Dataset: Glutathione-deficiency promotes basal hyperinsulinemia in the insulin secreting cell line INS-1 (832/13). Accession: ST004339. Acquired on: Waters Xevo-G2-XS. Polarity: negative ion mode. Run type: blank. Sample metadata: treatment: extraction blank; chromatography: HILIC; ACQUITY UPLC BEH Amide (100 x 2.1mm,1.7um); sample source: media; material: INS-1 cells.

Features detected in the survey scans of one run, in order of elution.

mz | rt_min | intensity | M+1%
661.442 | 0.41 | 3.1e4 | 39
382.247 | 0.41 | 2.1e4 | -
475.143 | 0.41 | 1.9e4 | -
404.219 | 0.41 | 9.9e3 | 24
581.314 | 0.41 | 8.1e3 | -
222.855 | 0.41 | 7.6e3 | -
374.142 | 0.41 | 4.5e3 | -
394.146 | 0.41 | 3.6e3 | -
350.124 | 0.41 | 3.1e4 | -
96.958 | 0.41 | 2.2e4 | -
346.113 | 0.41 | 1.7e4 | -
221.156 | 0.41 | 9.9e3 | -
534.260 | 0.41 | 8.6e3 | 48
157.899 | 0.41 | 7.8e3 | -
312.914 | 0.41 | 5.5e3 | -
554.249 | 0.42 | 3.2e4 | -
761.422 | 0.42 | 2.8e4 | 45
573.208 | 0.42 | 2.2e4 | 41
683.278 | 0.42 | 1.4e4 | 37
553.287 | 0.42 | 8.8e3 | -
224.853 | 0.42 | 7.2e3 | -
383.239 | 0.42 | 6.8e3 | -
192.066 | 0.42 | 6.8e3 | -
643.238 | 0.42 | 5.3e3 | -
476.291 | 0.42 | 3.5e4 | -
473.890 | 0.42 | 3.3e4 | -
441.217 | 0.42 | 1.6e4 | -
541.268 | 0.42 | 1.6e4 | 35
475.947 | 0.42 | 1.2e4 | -
453.287 | 0.42 | 7.3e3 | -
531.241 | 0.42 | 5.6e3 | -
513.274 | 0.42 | 5.5e3 | -
443.232 | 0.42 | 5.3e3 | -
821.459 | 0.42 | 4.8e3 | 58
156.010 | 0.43 | 2.5e4 | -
439.274 | 0.43 | 1.6e4 | -
555.282 | 0.43 | 1.4e4 | 33
411.241 | 0.43 | 1.3e4 | -
138.019 | 0.43 | 4.6e3 | -
196.992 | 0.43 | 2.9e4 | -
419.065 | 0.43 | 2.0e4 | -
182.008 | 0.43 | 1.4e4 | -
221.988 | 0.43 | 1.3e4 | -
471.267 | 0.43 | 9.8e3 | 32
278.941 | 0.43 | 6.1e3 | -
349.145 | 0.43 | 6.0e3 | -
126.904 | 0.44 | 4.0e4 | -
195.069 | 0.44 | 3.1e4 | -
354.216 | 0.44 | 3.0e4 | -
270.026 | 0.44 | 2.9e4 | -
424.177 | 0.44 | 1.2e4 | -
292.890 | 0.44 | 1.1e4 | -
460.234 | 0.44 | 8.1e3 | -
229.017 | 0.44 | 7.9e3 | -
263.129 | 0.44 | 7.6e3 | -
221.031 | 0.44 | 6.1e3 | -
286.134 | 0.44 | 4.5e3 | -
835.470 | 0.44 | 4.1e3 | 51
701.388 | 0.44 | 2.1e4 | 38
212.223 | 0.44 | 1.6e4 | -
483.300 | 0.44 | 1.3e4 | 25
481.296 | 0.44 | 8.1e3 | 30
455.266 | 0.44 | 7.9e3 | -
625.420 | 0.44 | 6.5e3 | -
373.163 | 0.44 | 4.1e3 | -
445.243 | 0.44 | 3.9e3 | -
342.200 | 0.45 | 4.1e4 | 6
213.962 | 0.45 | 1.4e4 | -
181.053 | 0.45 | 1.3e4 | -
597.391 | 0.45 | 1.1e4 | 35
410.161 | 0.45 | 1.1e4 | -
236.092 | 0.45 | 9.8e3 | -
1035.547 | 0.45 | 6.2e3 | 61
501.311 | 0.45 | 4.9e3 | -
377.236 | 0.45 | 4.5e3 | -
439.127 | 0.45 | 3.7e3 | -
328.701 | 0.45 | 4.8e4 | -
329.704 | 0.45 | 3.9e4 | -
329.823 | 0.45 | 2.8e4 | -
328.823 | 0.45 | 2.6e4 | -
170.004 | 0.45 | 1.2e4 | -
252.797 | 0.45 | 1.1e4 | -
359.144 | 0.45 | 8.3e3 | -
1022.536 | 0.45 | 5.8e3 | -
541.338 | 0.45 | 5.4e3 | -
603.403 | 0.45 | 4.3e3 | -
383.140 | 0.45 | 3.7e3 | -
119.048 | 0.46 | 4.6e4 | 9
489.277 | 0.46 | 4.0e4 | 31
403.205 | 0.46 | 3.6e4 | -
314.647 | 0.46 | 3.4e4 | -
513.309 | 0.46 | 3.4e4 | 28
167.037 | 0.46 | 2.1e4 | -
205.159 | 0.46 | 1.3e4 | -
1007.520 | 0.46 | 1.0e4 | 60
225.058 | 0.46 | 1.0e4 | -
993.502 | 0.46 | 9.2e3 | 61
425.108 | 0.46 | 8.2e3 | 41
527.325 | 0.46 | 8.0e3 | -
479.257 | 0.46 | 7.0e3 | -
499.296 | 0.46 | 6.2e3 | -
411.092 | 0.46 | 5.5e3 | -
196.019 | 0.46 | 4.7e3 | -
117.033 | 0.46 | 4.4e3 | -
186.022 | 0.46 | 3.6e4 | -
506.250 | 0.46 | 1.7e4 | 49
272.120 | 0.46 | 1.5e4 | 23
467.304 | 0.46 | 1.3e4 | -
183.256 | 0.46 | 8.6e3 | -
979.491 | 0.46 | 7.2e3 | -
345.131 | 0.46 | 6.6e3 | -
648.322 | 0.46 | 4.9e3 | -
133.065 | 0.46 | 4.1e3 | -
727.338 | 0.46 | 4.0e3 | -
379.156 | 0.47 | 4.1e4 | 19
1173.765 | 0.47 | 3.8e4 | 72
287.143 | 0.47 | 3.1e4 | 26
279.160 | 0.47 | 2.3e4 | -
1197.761 | 0.47 | 1.0e4 | 76
291.103 | 0.47 | 4.3e3 | -
969.613 | 0.47 | 3.7e4 | 57
300.152 | 0.47 | 3.7e4 | 8
281.141 | 0.47 | 2.7e4 | -
269.085 | 0.47 | 2.5e4 | -
557.339 | 0.47 | 1.6e4 | 36
617.292 | 0.47 | 1.5e4 | 35
1189.757 | 0.47 | 1.2e4 | 80
351.158 | 0.47 | 7.6e3 | -
234.042 | 0.48 | 4.2e4 | -
937.585 | 0.48 | 4.0e4 | 55
543.056 | 0.48 | 3.6e4 | 30
564.344 | 0.48 | 3.5e4 | 39
80.964 | 0.48 | 2.5e4 | -
987.618 | 0.48 | 1.7e4 | 56
961.607 | 0.48 | 1.1e4 | -
159.971 | 0.48 | 8.6e3 | -
641.319 | 0.48 | 7.8e3 | -
985.605 | 0.48 | 7.6e3 | -
951.582 | 0.48 | 4.9e3 | -
353.178 | 0.48 | 3.9e4 | 20
641.092 | 0.48 | 3.9e4 | 36
255.068 | 0.48 | 3.0e4 | -
491.340 | 0.48 | 2.9e4 | -
559.311 | 0.48 | 2.9e4 | 35
214.913 | 0.48 | 2.2e4 | -
557.334 | 0.48 | 2.0e4 | 29
711.447 | 0.48 | 1.6e4 | 43
433.261 | 0.48 | 1.4e4 | -
112.984 | 0.48 | 1.2e4 | -
619.053 | 0.48 | 1.1e4 | 47
693.068 | 0.48 | 9.7e3 | -
459.326 | 0.48 | 9.1e3 | -
929.581 | 0.48 | 7.3e3 | -
493.340 | 0.48 | 5.8e3 | -
153.023 | 0.48 | 5.8e3 | -
411.252 | 0.48 | 5.6e3 | -
258.958 | 0.48 | 4.5e3 | -
529.303 | 0.49 | 4.4e4 | 25
256.958 | 0.49 | 3.7e4 | -
172.956 | 0.49 | 3.6e4 | -
242.012 | 0.49 | 2.3e4 | -
548.063 | 0.49 | 1.8e4 | -
119.015 | 0.49 | 1.6e4 | -
859.535 | 0.49 | 1.0e4 | 56
469.036 | 0.49 | 9.9e3 | -
709.433 | 0.49 | 9.2e3 | -
363.220 | 0.49 | 8.3e3 | -
745.403 | 0.49 | 4.0e3 | -
173.955 | 0.49 | 3.9e3 | -
94.980 | 0.49 | 4.6e4 | -
241.054 | 0.49 | 3.4e4 | -
236.095 | 0.49 | 3.3e4 | -
196.993 | 0.49 | 2.7e4 | -
228.983 | 0.49 | 1.9e4 | -
537.049 | 0.49 | 1.7e4 | 36
254.908 | 0.49 | 1.6e4 | -
601.359 | 0.49 | 1.3e4 | 30
477.306 | 0.49 | 1.0e4 | -
234.920 | 0.49 | 9.6e3 | -
410.137 | 0.49 | 9.6e3 | -
314.872 | 0.49 | 9.5e3 | -
788.977 | 0.49 | 8.8e3 | -
470.156 | 0.49 | 6.6e3 | -
875.532 | 0.49 | 4.4e3 | -
605.377 | 0.49 | 4.2e3 | -
302.070 | 0.49 | 4.0e3 | -
307.026 | 0.50 | 2.7e4 | -
396.217 | 0.50 | 2.3e4 | -
76.969 | 0.50 | 1.9e4 | -
447.064 | 0.50 | 1.4e4 | -
628.322 | 0.50 | 1.4e4 | 48
405.265 | 0.50 | 1.0e4 | -
537.277 | 0.50 | 9.7e3 | 39
166.040 | 0.50 | 9.4e3 | -
598.304 | 0.50 | 8.2e3 | -
611.071 | 0.50 | 8.0e3 | 48
873.520 | 0.50 | 7.7e3 | -
227.198 | 0.50 | 6.5e3 | -
553.306 | 0.50 | 6.4e3 | -
456.143 | 0.50 | 5.8e3 | -
